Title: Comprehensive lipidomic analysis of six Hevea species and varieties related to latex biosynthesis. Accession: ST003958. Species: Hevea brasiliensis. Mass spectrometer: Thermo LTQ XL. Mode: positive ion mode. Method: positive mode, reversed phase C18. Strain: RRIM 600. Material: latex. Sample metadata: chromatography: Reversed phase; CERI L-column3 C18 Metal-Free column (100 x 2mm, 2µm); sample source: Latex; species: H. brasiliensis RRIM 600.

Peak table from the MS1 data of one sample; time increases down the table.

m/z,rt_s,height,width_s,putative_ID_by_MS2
485.3,69,7.3e3,10,
365.1,72,6.1e4,13,
381.1,72,3.2e4,11,
203.0,72,1.0e4,9,
599.4,77,4.9e4,16,
713.4,79,5.5e4,13,
216.1,79,2.3e4,16,
743.4,79,8.6e3,13,
613.4,79,8.3e3,14,
882.6,82,1.5e4,20,
996.6,90,9.0e3,14,
355.1,103,7.5e3,32,
355.1,122,7.3e3,21,
850.5,134,7.2e3,18,
503.1,147,6.8e3,22,
567.4,152,8.4e3,9,
617.3,154,6.7e3,10,
415.2,170,1.3e5,13,
281.1,170,6.6e4,14,C15H21O5+
415.2,193,1.7e4,4,
355.1,195,7.3e3,6,
415.2,200,1.3e4,6,
281.1,203,7.5e3,7,
437.2,205,1.5e4,54,
415.2,205,1.4e4,15,
281.1,205,9.1e3,8,
415.2,224,8.6e3,17,
355.1,284,8.3e3,54,
355.1,345,7.9e3,25,
355.1,380,8.0e3,101,
503.1,420,6.7e3,20,
503.1,443,6.9e3,33,
415.0,445,7.3e3,25,
529.4,524,4.9e4,12,
595.2,525,7.9e3,129,
551.4,525,7.8e3,10,
790.4,537,8.4e3,63,
529.4,544,9.1e4,5,
532.3,544,7.6e3,26,
511.4,550,1.0e4,10,
492.3,550,7.5e3,12,
551.4,552,5.8e4,12,
528.4,552,3.8e4,12,
567.4,552,1.0e4,12,
649.3,552,7.3e3,12,
529.4,554,5.9e5,8,
529.4,556,3.9e5,6,
529.4,572,3.8e4,8,
532.4,579,8.8e3,24,
503.1,583,6.8e3,78,
440.4,591,2.0e4,12,
340.3,591,1.4e4,12,
487.3,598,7.5e3,65,
1038.5,603,1.0e4,35,
1010.5,605,2.3e4,39,
531.3,619,4.1e4,16,
263.1,619,2.3e4,16,
397.2,623,1.3e4,16,
381.3,636,9.8e3,10,
481.3,636,8.2e3,11,
339.3,636,6.8e3,12,
1258.6,648,4.5e4,20,
1259.6,650,3.4e4,24,
282.3,679,1.8e4,9,
1506.7,681,8.2e3,16,
1507.7,685,7.3e3,14,
381.3,690,2.3e4,11,
355.1,692,9.2e3,153,
723.6,695,1.3e4,12,
282.3,697,8.0e3,10,
309.3,703,7.1e3,42,
468.4,709,2.2e4,11,C29H58NO3+
368.4,711,9.6e3,12,
715.2,723,1.1e4,38,
753.4,740,9.1e3,11,
715.2,741,1.3e4,18,
697.2,750,9.8e3,114,
715.2,755,1.5e4,39,
284.3,759,8.6e3,10,
355.1,761,9.7e3,93,
341.1,766,6.9e3,7,
1259.6,768,7.9e3,13,
540.4,778,2.9e4,15,
340.3,778,1.7e4,13,C21H42NO2+
737.6,786,1.8e4,12,
223.1,796,7.4e3,54,
699.4,796,1.0e4,8,
715.2,798,1.3e4,18,C32H35BrF3N8O3+
341.1,806,7.0e3,13,
751.6,810,8.9e3,13,
413.3,812,1.2e4,22,
209.1,812,9.1e3,21,
823.6,816,6.9e3,10,
231.2,817,8.4e3,7,
231.2,821,8.1e3,7,
739.5,824,8.0e3,9,
429.1,824,7.0e3,12,
978.7,824,6.8e3,11,
223.1,827,8.1e3,30,
371.1,829,9.1e3,91,
546.5,837,9.3e3,22,
716.2,841,8.0e3,442,
715.2,851,1.6e4,71,C32H35BrF3N8O3+
338.3,859,1.7e4,16,
1006.7,862,2.0e4,12,
1034.7,862,1.4e4,12,
203.1,873,8.0e3,9,
341.1,873,6.8e3,10,
962.7,891,8.9e4,15,
934.6,891,7.3e4,15,
955.6,891,2.0e4,15,
939.6,891,1.1e4,12,
599.4,895,2.0e4,15,
368.4,895,1.1e4,14,
568.5,899,2.8e4,14,
327.2,908,1.4e4,10,
327.3,913,6.2e4,9,
328.2,913,8.5e3,13,
765.6,914,1.4e4,17,
468.8,917,2.9e4,21,
219.2,917,9.0e3,34,
371.1,917,8.8e3,72,
493.3,922,1.8e4,18,
829.6,922,1.4e4,16,
698.5,938,7.0e3,12,
653.4,940,4.1e4,16,
1129.9,940,7.7e3,406,
610.6,945,1.3e4,17,
415.0,945,6.8e3,273,
679.5,949,3.5e4,14,
724.5,949,7.7e3,15,
715.2,954,1.4e4,130,C32H35BrF3N8O3+
640.6,954,7.9e3,9,
1226.8,963,1.2e4,13,
1254.8,963,1.0e4,12,
371.1,969,1.2e4,53,
907.6,972,8.3e3,19,
736.5,979,9.3e3,19,
751.6,979,6.9e3,19,
1154.7,986,9.6e3,13,
1182.8,986,6.9e3,13,
1138.8,992,2.1e4,11,
1166.8,992,1.3e4,12,
782.6,997,8.4e3,13,
355.3,1001,7.0e4,18,C21H39O4+
327.3,1001,3.7e4,18,
521.4,1001,3.0e4,14,
468.8,1006,1.6e5,18,
1208.8,1006,8.7e3,15,
599.5,1014,1.4e4,27,
719.5,1014,6.7e3,23,
638.6,1017,4.2e4,19,
681.5,1025,3.1e4,16,
497.4,1025,2.0e4,12,
609.3,1025,1.9e4,21,
427.2,1025,1.8e4,16,
909.6,1025,1.6e4,27,
668.6,1025,1.3e4,16,
1226.8,1025,7.6e3,21,
921.6,1029,6.8e3,20,
1210.8,1037,1.7e5,19,
1238.8,1037,9.7e4,19,
1231.7,1037,2.7e4,19,
1215.8,1037,1.7e4,16,
715.2,1048,1.1e4,51,
623.4,1048,6.7e3,11,
784.6,1052,2.3e4,16,
965.6,1052,1.6e4,16,
960.7,1056,1.1e4,20,
575.5,1056,9.1e3,28,
764.6,1064,4.0e4,21,
724.6,1064,3.2e4,21,
721.5,1064,1.7e4,33,
562.5,1064,1.2e4,16,
601.5,1068,3.1e4,33,
586.4,1077,3.2e4,17,
911.6,1081,1.8e4,16,
716.5,1081,1.2e4,29,
355.3,1085,3.8e4,21,
383.3,1085,1.7e4,16,
549.4,1085,1.0e4,16,
666.6,1089,2.3e4,21,
911.6,1093,1.5e4,18,
923.6,1093,8.8e3,27,
1000.5,1103,7.7e3,18,
1028.6,1103,6.7e3,14,
1192.8,1107,2.1e4,14,
1220.8,1107,1.5e4,14,
1194.8,1111,2.0e4,16,
577.5,1115,1.2e4,28,
1222.8,1119,5.5e5,16,
1215.7,1119,1.2e5,28,
1197.8,1119,1.1e5,24,
1199.8,1119,5.2e4,20,
967.6,1119,2.8e4,28,
786.6,1119,2.3e4,28,PC 36:2; C44H84NO8P [M+H]+
1208.8,1119,1.7e4,16,
1221.8,1119,1.2e4,26,
962.7,1123,1.4e4,28,
718.5,1131,2.0e4,36,
